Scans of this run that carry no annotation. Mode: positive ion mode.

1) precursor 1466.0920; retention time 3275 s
**above 30% of base peak** 719.628 720.725 732.646 733.727 734.729 735.629 747.669 748.720 918.138 918.813

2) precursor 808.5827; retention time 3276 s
**above 30% of base peak** 183.959
**5-30%** 624.588 628.656 646.736 748.571 749.571 750.579

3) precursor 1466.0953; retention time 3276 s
**above 30% of base peak** 719.809 731.787 732.680 734.647 735.699 917.774 918.860
**5-30%** 718.621 720.747 746.827

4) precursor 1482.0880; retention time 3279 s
**above 30% of base peak** 716.670 734.751 735.743 746.762 747.732 748.621 766.617
**5-30%** 736.689 792.673 1423.046

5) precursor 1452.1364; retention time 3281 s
**above 30% of base peak** 718.736 734.676
**5-30%** 717.930 732.748 735.671 748.676 917.760
**below 5%** 719.738 901.772 1393.234

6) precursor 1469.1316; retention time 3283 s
**above 30% of base peak** 734.700 735.670
**5-30%** 748.696 749.690 917.726 918.763
**below 5%** 1410.197

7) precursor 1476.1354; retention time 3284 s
**above 30% of base peak** 734.688 735.693 742.700 743.693
**5-30%** 748.710 749.696 756.681 757.713 917.701 1418.187

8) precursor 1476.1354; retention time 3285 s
**above 30% of base peak** 734.668 742.668
**5-30%** 748.697 756.711 917.732 1417.139
**below 5%** 925.707

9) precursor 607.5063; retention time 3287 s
**above 30% of base peak** 279.278
**5-30%** 135.024 265.224 266.324 267.328 309.242 551.409 589.608
**below 5%** 261.224 268.320

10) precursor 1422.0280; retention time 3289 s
**above 30% of base peak** 364.215 748.501 749.563
**5-30%** 365.340 385.258 674.524 675.602 718.544 897.841 971.762

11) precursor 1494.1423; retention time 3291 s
**above 30% of base peak** 734.666 760.685
**5-30%** 748.683 774.711 917.682 943.733 1435.168

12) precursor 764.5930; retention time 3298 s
**above 30% of base peak** 184.074 185.077 186.078
**5-30%** 187.081
**below 5%** 125.000

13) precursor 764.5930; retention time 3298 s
**above 30% of base peak** 184.046 185.015 186.027
**5-30%** 187.031 705.580

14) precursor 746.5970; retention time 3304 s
**above 30% of base peak** 184.029
**5-30%** 185.015 186.009 703.668

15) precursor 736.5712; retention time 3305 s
**above 30% of base peak** 184.074
**5-30%** 185.077 186.078
**below 5%** 736.578

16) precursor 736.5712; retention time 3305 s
**above 30% of base peak** 183.975 184.973
**5-30%** 186.029 378.310
**below 5%** 359.225 718.606

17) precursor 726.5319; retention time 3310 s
**above 30% of base peak** 362.331 364.336 365.318 707.663
**5-30%** 361.339 363.373 366.319 601.625 708.674
**below 5%** 266.296

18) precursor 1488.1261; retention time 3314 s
**above 30% of base peak** 744.704
**5-30%** 669.659 718.716 728.620 742.632 757.751 770.936 782.630 885.833 1444.869

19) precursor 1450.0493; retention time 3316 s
**above 30% of base peak** 364.392 724.546 725.572 726.631
**5-30%** 361.259 362.328 365.240 584.649 947.828 948.781

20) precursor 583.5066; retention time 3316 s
**above 30% of base peak** 279.243
**5-30%** 201.057 203.098 269.168 277.258 285.186 491.492 509.582 547.621 565.540

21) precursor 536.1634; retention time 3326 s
**above 30% of base peak** 149.045 281.052 299.063 415.038
**5-30%** 147.066 221.085 326.967 341.019 344.977 359.030

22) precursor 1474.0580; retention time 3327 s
**above 30% of base peak** 724.677 750.635
**5-30%** 361.365 390.363 583.639 609.657 730.705 768.650 972.966 1114.257

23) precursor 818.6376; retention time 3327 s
**above 30% of base peak** 184.013 677.621 759.672 760.791
**5-30%** 552.476 633.675 758.836
**below 5%** 635.675 800.883

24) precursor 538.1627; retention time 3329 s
**above 30% of base peak** 505.211 521.222
**5-30%** 281.076 282.085 283.065 301.056 520.286
**below 5%** 299.047 504.283

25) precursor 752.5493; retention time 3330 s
**above 30% of base peak** 364.332 365.311 366.313 387.347 388.345 389.352 391.336 734.658
**5-30%** 390.304 392.343

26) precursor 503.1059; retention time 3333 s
**above 30% of base peak** 149.045 281.052 299.062 344.977
**5-30%** 147.066 167.056 221.085 326.966 341.018 415.038

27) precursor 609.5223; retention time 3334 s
**above 30% of base peak** 279.279 591.630
**5-30%** 213.125 269.198 285.223 287.266 305.271 311.252 517.651 535.665

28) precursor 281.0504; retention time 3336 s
**above 30% of base peak** 281.052
**5-30%** 265.020
**below 5%** 248.989 267.000

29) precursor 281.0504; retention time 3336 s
**above 30% of base peak** 245.269 263.200 264.315
**5-30%** 267.134
**below 5%** 95.063 128.080 151.116 207.198 221.228 265.890

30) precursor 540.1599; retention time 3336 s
**above 30% of base peak** 149.045 151.042 283.049 284.049 285.047 301.060 302.060 303.057 419.034
**5-30%** 281.052

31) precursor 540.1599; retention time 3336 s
**above 30% of base peak** 507.178 523.130
**5-30%** 283.067 284.064 285.080 506.291
**below 5%** 281.070 282.059 301.100 523.777

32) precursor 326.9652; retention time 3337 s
**above 30% of base peak** 251.034 308.294
**5-30%** 100.065 137.115 175.182 181.113 267.039 279.986 299.161 309.272

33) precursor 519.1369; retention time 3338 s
**above 30% of base peak** 149.045 281.052 299.062 344.977
**5-30%** 147.066 221.085 326.966 341.018 359.030 415.038

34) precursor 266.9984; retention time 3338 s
**above 30% of base peak** 224.980

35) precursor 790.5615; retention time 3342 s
**above 30% of base peak** 183.967 184.961 185.988 605.608 731.538
**5-30%** 186.968
**below 5%** 607.593 649.570

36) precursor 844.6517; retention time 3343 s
**above 30% of base peak** 785.632 786.661
**5-30%** 659.714 784.542
**below 5%** 184.050 826.846

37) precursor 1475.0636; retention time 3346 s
**above 30% of base peak** 585.737 690.598 716.690 726.213 726.852 732.689 744.765 750.701 760.667 786.767

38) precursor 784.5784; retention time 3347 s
**above 30% of base peak** 724.600 725.526
**5-30%** 184.007 600.602 601.579 723.829
**below 5%** 599.601

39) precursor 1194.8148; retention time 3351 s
**above 30% of base peak** 219.175 563.228 564.232 619.290 620.295 675.353 676.357 731.416 732.422
**5-30%** 844.545

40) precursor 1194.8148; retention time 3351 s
**above 30% of base peak** 676.449 729.270 730.330 731.508 732.503 785.352 786.335 841.338 842.362 898.495

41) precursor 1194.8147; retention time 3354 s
**above 30% of base peak** 675.499 729.299 731.543 785.321 841.506 897.444
**5-30%** 563.343 619.419 787.613 840.620

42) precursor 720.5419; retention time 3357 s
**above 30% of base peak** 579.616
**5-30%** 184.017 577.628 578.668

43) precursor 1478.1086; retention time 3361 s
**above 30% of base peak** 718.684 719.739 760.806 761.709
**5-30%** 693.627 732.767 786.559 787.869 944.770 1420.368

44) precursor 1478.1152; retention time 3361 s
**above 30% of base peak** 718.718 760.587 786.656
**5-30%** 692.651 732.617 744.833 746.857 774.819 943.813 1478.098

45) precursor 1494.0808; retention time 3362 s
**above 30% of base peak** 732.619 733.675 734.679 760.681 761.688
**5-30%** 748.771 762.777 774.629 776.661 1435.140

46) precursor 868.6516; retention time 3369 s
**above 30% of base peak** 810.718
**5-30%** 683.812 808.698 809.696 850.869
**below 5%** 464.442 685.667

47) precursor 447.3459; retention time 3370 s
**above 30% of base peak** 85.047 141.058 289.117 307.200
**5-30%** 99.042 148.943 429.482
**below 5%** 166.969 431.092

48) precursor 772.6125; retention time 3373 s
**above 30% of base peak** 184.034
**5-30%** 185.006 631.577 729.590
**below 5%** 185.979 673.629 674.620 712.620

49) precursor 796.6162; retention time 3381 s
**above 30% of base peak** 184.004 737.567
**5-30%** 184.948 613.590 654.610 655.613
**below 5%** 736.753

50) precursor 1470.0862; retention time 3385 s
**above 30% of base peak** 603.569 726.702 744.628
**5-30%** 363.316 364.369 725.996 743.578 966.935
**below 5%** 579.572

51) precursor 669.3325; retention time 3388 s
**above 30% of base peak** 295.318 340.057 652.278
**5-30%** 277.307
**below 5%** 650.848

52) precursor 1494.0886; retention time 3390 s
**above 30% of base peak** 604.616 735.692 736.763 745.707 748.809 751.733 760.789 761.631 762.811 770.735

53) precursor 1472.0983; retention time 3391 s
**above 30% of base peak** 603.694 604.656 605.707 726.675 727.737 744.763 745.724 746.665
**5-30%** 364.335 968.000

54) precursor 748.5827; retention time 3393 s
**above 30% of base peak** 184.059 705.561
**5-30%** 364.309 607.640
**below 5%** 385.425 386.292 606.652

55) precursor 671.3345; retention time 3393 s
**above 30% of base peak** 342.132 654.270
**5-30%** 278.299 296.333 340.129 341.133 653.116
**below 5%** 181.222

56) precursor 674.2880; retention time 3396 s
**above 30% of base peak** 364.256 656.646
**5-30%** 297.325 336.351 362.285 655.847 657.592
**below 5%** 614.629 616.856 638.657

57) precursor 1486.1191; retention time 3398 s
**above 30% of base peak** 718.598 768.649
**5-30%** 577.655 627.674 732.803 782.831

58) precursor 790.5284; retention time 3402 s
**above 30% of base peak** 164.009 649.519
**5-30%** 120.966 184.074 341.306 463.224 605.553 627.537 650.524 747.496

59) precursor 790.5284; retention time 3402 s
**above 30% of base peak** 605.700 649.663 747.592
**5-30%** 184.071 667.659
**below 5%** 731.642

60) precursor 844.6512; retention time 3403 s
**above 30% of base peak** 462.410 659.730 785.734 786.812
**5-30%** 183.981 310.090 604.460 703.729 784.706 826.632

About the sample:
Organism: Homo sapiens
Instrument: LTQ Orbitrap Velos
Preparation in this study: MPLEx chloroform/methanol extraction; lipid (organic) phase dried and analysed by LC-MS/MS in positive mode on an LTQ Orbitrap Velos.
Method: lipidomics, positive mode
Material: Calu-3 2B4 cells
Time: 12 hours
Treatment: MERS-CoV delta4b mutant infection
Study: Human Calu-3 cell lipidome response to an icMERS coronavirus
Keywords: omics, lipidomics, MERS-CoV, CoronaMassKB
